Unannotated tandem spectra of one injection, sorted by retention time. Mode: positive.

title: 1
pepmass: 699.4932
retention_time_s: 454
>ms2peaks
• mass=699.4901;height=100
• mass=601.5144;height=16
• mass=579.5349;height=15
• mass=582.5336;height=1

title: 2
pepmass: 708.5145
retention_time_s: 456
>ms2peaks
• mass=708.5092;height=100
• mass=663.4525;height=58
• mass=607.3904;height=26
• mass=551.3267;height=17
• mass=495.2631;height=12
• mass=439.2016;height=3

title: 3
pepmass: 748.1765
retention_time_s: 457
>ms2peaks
• mass=86.0711;height=100

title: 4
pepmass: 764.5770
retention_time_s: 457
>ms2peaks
• mass=764.5703;height=100
• mass=102.1284;height=18
• mass=579.5324;height=14
• mass=663.4524;height=14
• mass=607.3885;height=4
• mass=551.3306;height=3
• mass=495.2641;height=2
• mass=762.1284;height=1

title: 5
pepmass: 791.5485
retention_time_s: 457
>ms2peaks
• mass=791.5403;height=100
• mass=129.1017;height=30
• mass=184.0716;height=21
• mass=87.0563;height=7
• mass=685.4338;height=6
• mass=685.4094;height=4
• mass=185.0762;height=2
• mass=663.4524;height=2

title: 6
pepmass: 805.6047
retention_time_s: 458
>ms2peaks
• mass=143.1540;height=100
• mass=805.5950;height=93
• mass=143.1188;height=14
• mass=745.4533;height=10

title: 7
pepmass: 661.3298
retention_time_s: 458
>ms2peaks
• mass=551.3298;height=100
• mass=607.3954;height=60
• mass=601.0741;height=60
• mass=301.1383;height=55
• mass=495.2531;height=41
• mass=383.1308;height=12

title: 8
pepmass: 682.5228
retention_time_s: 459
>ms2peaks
• mass=665.4594;height=100
• mass=609.3968;height=25
• mass=553.3341;height=14
• mass=497.2708;height=10
• mass=496.2683;height=7
• mass=552.3307;height=7
• mass=608.3920;height=7
• mass=664.4559;height=5

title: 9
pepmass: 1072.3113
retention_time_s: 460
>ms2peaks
• mass=1072.3044;height=100
• mass=355.0695;height=18
• mass=371.0999;height=16
• mass=1037.2700;height=14
• mass=445.1181;height=12
• mass=429.0871;height=12
• mass=503.1047;height=6
• mass=341.0168;height=5
• mass=281.0500;height=5
• mass=519.1371;height=2
• mass=577.1276;height=2
• mass=266.9979;height=2
• mass=221.0838;height=1
• mass=1021.2364;height=1
• mass=297.0815;height=1
• mass=415.0367;height=1
• mass=223.0631;height=1
• mass=815.2092;height=1

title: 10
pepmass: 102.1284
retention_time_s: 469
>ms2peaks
• mass=102.1286;height=100
• mass=60.0468;height=45
• mass=60.0835;height=27
• mass=58.0671;height=2

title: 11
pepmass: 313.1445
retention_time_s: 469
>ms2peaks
• mass=91.0556;height=100
• mass=149.0221;height=84
• mass=205.0860;height=52
• mass=313.1425;height=33
• mass=296.2084;height=5

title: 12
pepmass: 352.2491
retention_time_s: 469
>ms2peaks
• mass=74.0974;height=100
• mass=352.2484;height=39
• mass=279.0934;height=9

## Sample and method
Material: lipid standards
Method: positive mode QTOF
Run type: standard
Dataset: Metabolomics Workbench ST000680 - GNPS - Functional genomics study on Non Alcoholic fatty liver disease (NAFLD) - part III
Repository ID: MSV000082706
